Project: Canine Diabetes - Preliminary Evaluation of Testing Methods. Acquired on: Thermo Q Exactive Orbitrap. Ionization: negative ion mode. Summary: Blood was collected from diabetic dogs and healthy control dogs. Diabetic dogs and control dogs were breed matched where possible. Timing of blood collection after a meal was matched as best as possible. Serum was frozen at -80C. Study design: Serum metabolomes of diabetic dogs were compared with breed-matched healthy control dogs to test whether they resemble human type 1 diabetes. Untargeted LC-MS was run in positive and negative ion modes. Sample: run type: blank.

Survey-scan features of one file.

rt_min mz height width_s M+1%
17.02 191.057 4.8e4 2 -
17.02 250.084 4.5e4 1 -
17.02 187.038 4.0e4 1 -
17.02 211.063 3.9e4 2 -
17.02 187.026 3.9e4 1 -
17.02 224.081 3.7e4 2 -
17.02 189.078 3.5e4 1 -
17.02 151.039 3.3e4 2 -
17.03 115.013 1.3e5 4 -
17.03 221.058 9.9e4 2 -
17.03 194.035 7.6e4 2 -
17.03 101.014 6.8e4 4 -
17.03 186.055 6.7e4 3 -
17.03 76.006 5.4e4 3 -
17.03 220.063 4.9e4 3 -
17.03 185.083 4.3e4 3 -
17.03 219.043 3.7e4 2 -
17.03 222.066 3.4e4 3 -
17.03 204.031 3.3e4 2 -
17.03 178.062 3.0e4 3 -
17.03 207.032 2.4e4 2 -
17.03 193.039 8.0e4 3 -
17.03 179.024 7.8e4 3 -
17.03 191.036 7.2e4 3 -
17.03 178.028 7.0e4 3 -
17.03 207.055 5.4e4 3 -
17.03 78.009 4.7e4 1 -
17.03 163.051 3.6e4 3 -
17.03 219.055 2.6e4 3 -
17.04 164.026 8.1e4 3 -
17.04 195.067 7.6e4 3 -
17.04 94.029 6.8e4 4 -
17.04 166.028 7.8e4 3 -
17.04 193.052 7.7e4 4 -
17.04 139.030 6.3e4 3 -
17.04 209.070 3.5e4 3 -
17.04 151.017 3.5e4 3 -
17.04 192.044 3.1e4 3 -
17.05 147.020 1.0e5 5 -
17.05 180.044 8.3e4 3 -
17.05 168.056 8.1e4 4 -
17.05 178.041 3.2e4 2 -
17.05 232.063 2.0e4 1 -
17.05 152.939 7.7e4 3 -
17.05 155.049 7.0e4 3 -
17.05 171.934 5.0e4 3 -
17.05 148.945 3.7e4 2 -
17.05 138.010 1.1e5 3 -
17.05 141.033 1.0e5 4 -
17.05 152.025 9.7e4 3 -
17.05 112.007 7.1e4 4 -
17.05 137.014 4.4e4 3 -
17.05 194.060 3.4e4 3 -
17.05 116.059 2.3e4 2 -
17.06 141.046 5.3e4 3 -
17.06 108.949 5.0e4 3 -
17.06 109.942 2.7e4 6 -
17.06 166.955 2.2e4 3 -
17.06 122.965 2.4e4 3 -
17.06 190.928 2.1e4 4 -
17.06 146.939 2.0e4 2 -
17.07 80.916 9.0e4 7 -
17.07 143.984 2.2e4 4 -
17.07 133.945 3.2e4 5 -
17.07 162.982 2.9e4 6 -
17.08 74.003 2.2e4 5 -
17.09 124.944 2.7e4 4 -
17.10 87.020 1.0e5 4 -
17.10 78.918 7.9e4 7 -
17.10 112.015 4.3e4 4 -
17.10 98.975 2.0e4 5 -
17.10 126.905 5.9e4 12 -
17.10 115.051 2.5e4 5 -
17.12 82.971 1.1e5 8 -
17.23 90.009 8.1e4 3 -
17.31 83.996 4.3e4 15 -
17.39 80.974 2.5e4 1 -
